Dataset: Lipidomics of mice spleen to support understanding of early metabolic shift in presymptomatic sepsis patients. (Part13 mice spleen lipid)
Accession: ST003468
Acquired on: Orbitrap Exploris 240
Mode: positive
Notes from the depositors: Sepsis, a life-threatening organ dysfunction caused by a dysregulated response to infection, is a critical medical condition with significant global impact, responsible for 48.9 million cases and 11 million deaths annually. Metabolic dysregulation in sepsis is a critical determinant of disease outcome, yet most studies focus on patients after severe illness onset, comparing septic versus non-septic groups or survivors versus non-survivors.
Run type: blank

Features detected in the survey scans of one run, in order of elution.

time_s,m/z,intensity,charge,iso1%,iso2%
1132,864.632,5.4e4,-,-,-
1132,500.379,5.0e4,-,-,-
1132,338.342,1.6e5,-,-,-
1132,992.742,1.2e5,-,-,-
1132,665.499,1.2e5,-,-,-
1132,788.681,7.1e4,-,-,-
1132,659.481,6.7e4,-,-,-
1132,333.300,6.1e4,-,-,-
1132,624.472,5.9e4,-,-,-
1132,321.264,5.6e4,-,-,-
1132,778.232,5.4e4,-,-,-
1132,815.598,5.2e4,-,-,-
1132,281.905,4.8e4,-,-,-
1133,1100.814,6.6e4,1,93,-
1133,498.400,6.0e4,-,-,-
1133,675.507,6.0e4,-,-,-
1133,673.495,5.4e4,-,-,-
1133,369.429,5.1e4,-,-,-
1133,1080.796,5.0e4,-,-,-
1133,251.185,4.8e4,-,-,-
1134,710.395,1.8e5,-,-,-
1134,425.364,6.3e4,-,-,-
1134,579.362,5.7e4,-,-,-
1134,508.458,4.9e4,-,-,-
1134,604.456,9.3e4,-,-,-
1134,847.618,7.6e4,-,-,-
1134,710.521,6.9e4,-,-,-
1134,460.365,6.6e4,-,-,-
1134,719.290,5.7e4,-,-,-
1134,665.461,5.6e4,-,-,-
1134,740.885,5.5e4,-,-,-
1134,617.385,5.3e4,-,-,-
1134,447.904,5.2e4,-,-,-
1134,549.918,5.1e4,-,-,-
1134,477.302,4.9e4,-,-,-
1135,796.580,8.9e4,-,-,-
1135,791.588,8.5e4,2,64,-
1135,557.348,8.2e4,-,-,-
1135,480.426,6.5e4,-,-,-
1135,891.647,4.9e4,-,-,-
1136,377.326,7.5e4,-,-,-
1136,521.829,7.3e4,-,-,-
1136,786.576,6.6e4,-,-,-
1136,553.408,6.3e4,-,-,-
1136,799.589,5.2e4,-,-,-
1136,714.529,5.0e4,-,-,-
1136,956.210,1.0e5,-,-,-
1136,767.562,8.7e4,-,-,-
1136,1101.315,7.8e4,-,-,-
1136,513.322,6.8e4,-,-,-
1136,755.553,6.7e4,-,-,-
1136,914.681,6.6e4,-,-,-
1136,832.240,5.4e4,-,-,-
1136,814.596,5.1e4,-,-,-
1137,720.539,1.2e5,-,-,-
1137,210.110,1.2e5,-,-,-
1137,803.589,9.7e4,2,57,-
1137,760.547,7.9e4,-,-,-
1137,769.898,7.5e4,-,-,-
1137,993.743,6.9e4,-,-,-
1137,543.842,5.7e4,-,-,-
1137,516.374,5.4e4,-,-,-
1137,257.197,5.3e4,-,-,-
1137,298.347,5.0e4,-,-,-
1138,724.538,1.0e5,-,-,-
1138,856.638,9.1e4,-,-,-
1138,686.505,8.3e4,-,-,-
1138,734.050,6.1e4,-,-,-
1138,1091.744,5.2e4,-,-,-
1138,702.537,9.4e4,-,-,-
1138,701.860,8.5e4,-,-,-
1138,806.593,7.7e4,-,-,-
1138,541.451,6.9e4,-,-,-
1138,624.236,6.3e4,-,-,-
1138,1014.750,6.2e4,-,-,-
1138,601.472,5.9e4,-,-,-
1138,453.344,5.8e4,-,-,-
1138,488.301,5.6e4,-,-,-
1138,673.414,4.8e4,-,-,-
1139,875.318,7.5e4,-,-,-
1139,674.504,7.4e4,-,-,-
1139,728.536,6.7e4,-,-,-
1139,675.508,5.4e4,-,-,-
1139,803.922,5.2e4,-,-,-
1140,837.292,1.0e5,-,-,-
1140,811.605,9.4e4,-,-,-
1140,498.452,8.0e4,-,-,-
1140,820.602,7.3e4,-,-,-
1140,760.057,6.4e4,-,-,-
1140,991.735,5.6e4,-,-,-
1141,487.393,1.5e5,-,-,-
1141,895.335,7.1e4,-,-,-
1141,826.607,6.3e4,-,-,-
1141,387.214,5.4e4,-,-,-
1141,787.076,4.9e4,-,-,-
1142,1043.273,9.1e4,-,-,-
1142,933.694,8.7e4,-,-,-
1142,835.618,6.7e4,-,-,-
1142,672.526,6.6e4,-,-,-
1142,1159.357,6.2e4,-,-,-
